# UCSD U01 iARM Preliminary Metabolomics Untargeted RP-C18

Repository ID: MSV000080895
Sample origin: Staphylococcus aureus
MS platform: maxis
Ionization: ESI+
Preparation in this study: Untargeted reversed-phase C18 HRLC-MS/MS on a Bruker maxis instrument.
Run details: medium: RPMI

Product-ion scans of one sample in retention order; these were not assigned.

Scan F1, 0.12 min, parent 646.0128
[644.008] 100
[329.918] 12
[125.994] 10
[628.327] 9
[496.893] 9
[509.926] 8
[471.822] 8
[582.729] 8
[624.203] 8
[278.971] 8
[438.929] 8
[337.877] 8
[400.255] 7
[422.984] 7
[456.095] 7
[543.138] 7
[550.698] 7
[125.104] 7
[438.846] 6
[456.829] 6
[504.933] 6
[202.987] 6
[396.850] 6
[482.888] 6
[625.743] 6
[504.892] 6
[337.099] 6
[465.062] 6

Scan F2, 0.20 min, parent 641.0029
[602.021] 100
[603.020] 57
[71.975] 34
[267.117] 28
[540.000] 25
[291.898] 24
[475.983] 23
[170.890] 23
[641.007] 23
[175.034] 22
[376.956] 22
[466.375] 21
[316.690] 21
[466.877] 21
[504.901] 21
[483.972] 20
[373.183] 19
[201.063] 19
[330.099] 19
[542.787] 19
[392.931] 18
[568.189] 18
[526.730] 18
[176.072] 18
[531.793] 17
[601.726] 17
[400.820] 17
[489.855] 17

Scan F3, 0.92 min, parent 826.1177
[622.029] 100
[188.070] 47
[623.031] 19
[205.097] 17
[203.052] 7
[189.074] 6
[644.008] 4
[624.036] 3
[146.059] 3
[206.099] 3
[132.079] 2

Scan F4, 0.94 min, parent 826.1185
[622.029] 100
[188.071] 45
[205.097] 20
[623.030] 17
[189.074] 7
[203.052] 4
[624.034] 3
[644.008] 3
[206.099] 3
[146.060] 3

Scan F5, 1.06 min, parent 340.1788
[110.072] 100
[155.093] 53
[323.146] 40
[305.137] 37
[249.097] 31
[130.066] 30
[244.130] 27
[288.106] 27
[266.127] 26
[120.055] 21
[183.145] 21
[287.123] 19
[182.097] 19
[190.071] 19
[253.163] 19
[238.105] 18
[96.046] 18
[227.100] 18
[168.076] 16
[115.087] 15
[191.060] 15
[86.101] 15
[130.051] 15
[156.016] 15
[180.075] 15
[93.049] 15
[153.088] 15
[248.188] 15

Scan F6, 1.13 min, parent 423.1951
[128.107] 100
[303.152] 30
[86.098] 24
[129.108] 20
[130.052] 19
[230.139] 18
[261.139] 16
[359.241] 13
[136.090] 11
[339.152] 11
[259.088] 11
[120.079] 11
[318.103] 11
[64.986] 10
[320.085] 10
[155.081] 10
[291.171] 10
[350.166] 10
[107.089] 10
[161.090] 10
[239.011] 10
[98.975] 10
[110.072] 10
[126.050] 10
[191.087] 10
[336.979] 10
[196.049] 9
[226.077] 9

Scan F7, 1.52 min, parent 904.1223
[644.007] 100
[283.104] 74
[645.009] 25
[284.109] 21
[646.005] 11
[495.812] 9
[717.113] 9
[549.617] 8
[513.420] 8
[662.443] 7
[218.919] 7
[439.033] 7
[285.141] 7
[655.223] 7
[529.091] 7
[217.044] 6
[263.058] 6
[729.924] 6
[644.134] 6
[203.055] 6
[485.912] 6
[586.950] 6
[639.217] 6
[634.501] 6
[521.178] 6
[553.267] 6
[690.502] 6
[806.160] 6

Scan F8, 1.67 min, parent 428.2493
[244.128] 100
[197.129] 47
[147.077] 44
[155.118] 26
[169.133] 26
[211.146] 25
[314.171] 23
[157.133] 21
[261.118] 20
[217.120] 18
[198.132] 17
[142.946] 17
[245.129] 16
[85.042] 16
[130.086] 16
[371.154] 15
[141.137] 15
[130.047] 15
[181.100] 14
[196.141] 14
[189.037] 13
[105.066] 13
[348.138] 13
[86.099] 13
[330.225] 13
[264.088] 13
[214.107] 12
[316.186] 12

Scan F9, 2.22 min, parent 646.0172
[644.010] 100
[143.124] 15
[644.076] 12
[394.923] 12
[406.988] 12
[489.191] 12
[85.049] 12
[242.076] 12
[371.124] 11
[547.605] 11
[156.023] 11
[403.838] 11
[431.167] 11
[534.859] 11
[80.946] 10
[287.122] 10
[446.088] 10
[214.163] 10
[420.420] 10
[588.827] 10
[644.087] 10
[341.097] 10
[393.077] 10
[168.082] 10
[234.874] 10
[433.445] 9
[458.139] 9
[213.123] 9

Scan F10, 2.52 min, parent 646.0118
[644.013] 100
[602.004] 10
[552.220] 10
[231.117] 9
[344.055] 9
[412.097] 8
[245.112] 8
[574.690] 8
[334.822] 8
[244.131] 7
[477.999] 7
[536.179] 7
[584.294] 7
[622.143] 7
[366.127] 7
[387.034] 7
[484.099] 7
[502.234] 7
[531.114] 7
[319.097] 7
[343.204] 7
[383.036] 7
[278.885] 7
[335.153] 7
[373.198] 7
[387.218] 7
[460.081] 7
[145.102] 7

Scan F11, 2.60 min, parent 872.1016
[644.009] 100
[251.081] 25
[645.014] 16
[622.016] 6
[129.907] 6
[442.163] 6
[491.039] 6
[173.090] 6
[583.223] 6
[470.786] 6
[557.544] 6
[253.136] 5
[357.071] 5
[628.280] 5
[644.115] 5
[635.533] 5
[601.560] 5
[253.085] 5
[604.685] 5
[727.767] 5
[300.151] 5
[693.975] 5
[827.986] 5
[542.838] 5
[619.058] 5
[232.252] 4
[518.857] 4
[644.182] 4

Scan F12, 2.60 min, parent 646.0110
[644.010] 100
[245.110] 22
[477.207] 17
[405.490] 13
[284.138] 12
[377.172] 12
[401.202] 11
[475.101] 11
[348.060] 11
[516.144] 11
[626.181] 11
[349.144] 11
[383.998] 11
[147.074] 10
[215.141] 10
[227.107] 10
[110.072] 10
[576.149] 10
[622.064] 10
[267.072] 10
[455.942] 10
[537.147] 10
[607.073] 10
[225.889] 10
[313.194] 10
[469.355] 10
[276.067] 10
[478.543] 10

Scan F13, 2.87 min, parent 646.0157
[644.008] 100
[215.135] 13
[183.145] 11
[248.148] 9
[439.341] 8
[580.906] 8
[301.143] 7
[218.086] 7
[285.866] 7
[293.207] 7
[478.921] 7
[586.983] 7
[245.116] 7
[312.157] 7
[370.167] 7
[449.015] 7
[403.455] 7
[317.122] 7
[415.093] 7
[491.180] 7
[254.149] 6
[316.153] 6
[385.940] 6
[644.088] 6
[223.068] 6
[465.145] 6
[609.764] 6
[175.113] 6

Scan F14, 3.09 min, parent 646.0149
[644.010] 100
[602.014] 15
[309.050] 10
[354.195] 10
[455.891] 9
[547.186] 9
[604.993] 9
[288.005] 9
[147.113] 8
[197.125] 8
[644.073] 8
[218.082] 8
[380.089] 8
[414.782] 8
[470.531] 7
[297.134] 7
[332.121] 7
[545.240] 7
[130.054] 7
[244.134] 7
[143.117] 7
[331.090] 7
[418.873] 7
[448.161] 7
[339.124] 7
[515.106] 7
[274.026] 7
[99.994] 6

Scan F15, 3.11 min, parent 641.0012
[602.021] 100
[543.079] 48
[582.013] 48
[169.128] 46
[638.033] 45
[229.118] 44
[333.006] 43
[371.975] 43
[560.769] 42
[356.909] 41
[348.973] 39
[638.242] 39
[626.888] 38
[288.940] 37
[522.214] 37
[581.750] 37
[617.985] 37
[392.884] 37
[244.131] 36
[363.072] 36
[393.963] 36
[429.015] 36
[478.108] 36
[492.926] 36
[188.005] 35
[406.083] 35
[492.582] 35
[211.142] 35

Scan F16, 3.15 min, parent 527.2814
[183.150] 100
[112.111] 44
[211.143] 36
[283.086] 34
[184.153] 31
[325.182] 29
[204.102] 20
[203.102] 17
[300.127] 17
[217.118] 16
[287.091] 15
[386.839] 15
[145.073] 14
[110.072] 14
[280.804] 13
[153.065] 13
[430.853] 12
[208.094] 12
[282.128] 12
[405.662] 12
[203.063] 12
[233.019] 12
[280.085] 12
[297.234] 12
[143.083] 11
[223.142] 11
[235.102] 11
[284.162] 11

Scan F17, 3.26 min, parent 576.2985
[314.169] 100
[217.120] 70
[428.207] 50
[266.124] 50
[229.155] 40
[363.176] 38
[429.218] 37
[101.071] 33
[245.129] 31
[267.122] 29
[331.155] 28
[301.152] 28
[120.080] 26
[110.073] 25
[391.174] 25
[197.128] 22
[315.177] 21
[235.115] 21
[500.228] 21
[155.094] 20
[246.131] 20
[373.168] 20
[217.081] 19
[199.108] 19
[376.189] 19
[226.121] 18
[342.176] 18
[316.159] 17

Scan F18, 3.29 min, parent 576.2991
[363.174] 100
[314.171] 93
[266.126] 68
[110.072] 66
[235.117] 66
[226.118] 64
[428.214] 54
[217.124] 45
[573.314] 45
[155.093] 45
[245.127] 34
[120.082] 32
[331.162] 32
[237.127] 31
[259.133] 25
[332.127] 25
[216.102] 24
[429.222] 22
[315.165] 22
[126.055] 22
[166.061] 21
[229.155] 21
[391.163] 20
[517.265] 20
[574.326] 20
[248.121] 19
[209.096] 19
[295.198] 19

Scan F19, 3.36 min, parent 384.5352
[110.072] 100
[266.123] 55
[155.093] 33
[259.136] 24
[249.098] 23
[217.118] 22
[235.119] 22
[101.072] 18
[207.123] 18
[363.176] 17
[345.166] 17
[166.059] 15
[237.129] 15
[317.171] 10
[221.105] 10
[84.047] 10
[156.094] 9
[199.109] 9
[327.155] 9
[183.149] 9
[176.081] 9
[315.151] 9
[228.116] 8
[202.107] 8
[238.128] 8
[250.121] 8
[181.097] 7
[267.125] 7

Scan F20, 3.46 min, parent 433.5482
[217.116] 100
[110.071] 54
[221.105] 54
[349.159] 50
[169.133] 45
[310.142] 38
[237.126] 34
[235.116] 33
[413.162] 29
[332.145] 25
[84.043] 25
[101.073] 24
[120.079] 24
[199.109] 22
[148.086] 22
[137.096] 21
[388.168] 21
[207.127] 19
[342.652] 19
[298.174] 19
[388.672] 18
[395.148] 18
[215.139] 17
[181.099] 17
[342.165] 16
[304.125] 16
[363.180] 16
[88.042] 15

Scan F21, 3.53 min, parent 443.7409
[235.119] 100
[217.117] 60
[276.106] 45
[197.129] 44
[155.088] 37
[363.176] 35
[110.074] 34
[178.086] 34
[166.059] 30
[244.180] 29
[213.120] 27
[182.080] 23
[231.099] 23
[391.169] 23
[230.116] 22
[157.130] 22
[183.147] 21
[203.092] 21
[133.061] 20
[364.176] 20
[195.149] 19
[209.091] 19
[169.136] 19
[233.128] 19
[98.061] 19
[229.106] 18
[314.172] 18
[218.125] 17

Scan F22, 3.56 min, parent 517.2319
[229.154] 100
[182.045] 89
[197.091] 62
[289.086] 45
[453.231] 37
[198.096] 32
[243.129] 24
[136.038] 23
[179.088] 18
[415.216] 18
[354.162] 15
[389.173] 15
[148.041] 15
[256.140] 14
[454.234] 14
[164.031] 14
[320.661] 13
[410.190] 13
[176.061] 12
[183.146] 12
[246.088] 12
[383.651] 12
[416.212] 12
[225.090] 11
[230.156] 11
[404.150] 11
[120.075] 11
[169.100] 11

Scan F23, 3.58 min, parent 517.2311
[182.045] 100
[229.154] 84
[197.090] 66
[289.082] 47
[284.124] 21
[142.141] 20
[253.161] 20
[246.042] 19
[183.051] 18
[173.124] 17
[454.255] 17
[101.023] 17
[155.081] 17
[298.139] 17
[453.234] 17
[136.039] 17
[225.081] 15
[183.147] 15
[181.094] 14
[114.056] 14
[251.097] 13
[312.190] 13
[139.084] 13
[191.115] 13
[164.033] 13
[323.076] 13
[158.104] 12
[179.082] 12

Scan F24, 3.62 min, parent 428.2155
[110.071] 100
[269.107] 69
[266.125] 50
[217.118] 49
[397.166] 44
[302.144] 40
[235.118] 38
[252.078] 33
[183.149] 33
[363.176] 31
[166.060] 31
[241.111] 30
[101.073] 29
[380.169] 23
[155.093] 20
[208.107] 20
[270.104] 19
[209.090] 19
[248.110] 18
[155.114] 18
[199.105] 18
[294.118] 17
[318.155] 17
[196.088] 16
[296.158] 16
[391.170] 16
[398.165] 14
[162.104] 14

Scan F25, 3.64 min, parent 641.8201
[314.171] 100
[217.118] 70
[269.105] 41
[235.117] 25
[397.165] 21
[315.172] 17
[573.311] 16
[126.055] 15
[244.132] 15
[110.072] 15
[341.182] 15
[236.121] 14
[270.109] 13
[363.177] 13
[183.148] 13
[266.128] 11
[366.178] 11
[631.278] 11
[324.652] 11
[199.108] 11
[209.086] 11
[147.072] 11
[330.180] 10
[218.122] 10
[166.059] 10
[101.070] 10
[391.182] 10
[380.166] 9

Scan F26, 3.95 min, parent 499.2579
[217.118] 100
[474.209] 82
[314.171] 52
[363.176] 46
[346.151] 44
[191.081] 24
[475.211] 22
[110.072] 22
[446.213] 20
[155.093] 18
[266.125] 15
[302.159] 14
[347.154] 12
[296.158] 12
[209.090] 12
[364.182] 11
[183.147] 11
[318.154] 10
[272.137] 9
[181.097] 9
[300.140] 9
[315.172] 9
[345.166] 8
[199.107] 7
[211.141] 7
[165.104] 7
[213.123] 6
[116.069] 6

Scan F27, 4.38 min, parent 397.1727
[297.115] 100
[259.105] 91
[381.144] 71
[338.129] 59
[342.680] 55
[382.130] 54
[268.062] 52
[286.066] 51
[353.150] 51
[201.124] 49
[140.144] 47
[351.676] 47
[341.129] 45
[278.115] 44
[250.057] 43
[298.115] 43
[168.067] 42
[364.117] 42
[112.111] 42
[154.158] 42
[209.130] 42
[322.157] 42
[383.121] 42
[245.116] 41
[266.127] 41
[371.155] 41
[296.139] 40
[249.104] 40

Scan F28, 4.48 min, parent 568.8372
[230.113] 100
[226.118] 44
[468.244] 31
[339.200] 25
[213.087] 19
[231.116] 16
[198.124] 11
[227.122] 9
[129.103] 8
[133.061] 8
[469.247] 7
[440.248] 6
[340.204] 6
[243.136] 6
[183.148] 6
[115.087] 6
[197.128] 4
[567.314] 4
[101.072] 4
[214.089] 3
[451.215] 3
[371.192] 3
[325.184] 3
[200.175] 3
[553.333] 3
[228.169] 3
[311.208] 3
[86.097] 3

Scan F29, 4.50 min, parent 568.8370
[230.113] 100
[226.117] 66
[468.243] 36
[339.201] 33
[213.087] 30
[231.116] 15
[198.125] 13
[183.150] 12
[243.135] 9
[215.139] 8
[211.143] 8
[115.088] 8
[197.126] 7
[340.204] 7
[229.156] 6
[214.094] 6
[440.249] 6
[272.160] 5
[225.123] 5
[469.247] 5
[133.062] 5
[129.103] 5
[311.210] 5
[356.223] 5
[325.183] 4
[567.310] 4
[470.252] 4
[227.121] 4

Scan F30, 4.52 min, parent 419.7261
[155.082] 100
[230.113] 80
[217.134] 71
[183.150] 64
[245.128] 39
[337.222] 36
[213.087] 34
[252.133] 30
[127.087] 29
[240.170] 25
[399.199] 20
[133.060] 15
[120.081] 13
[172.115] 12
[224.140] 10
[246.130] 10
[188.141] 10
[365.217] 10
[285.196] 9
[231.117] 9
[218.136] 9
[156.084] 8
[195.111] 8
[184.152] 7
[338.227] 7
[284.135] 6
[138.127] 6
[371.204] 5
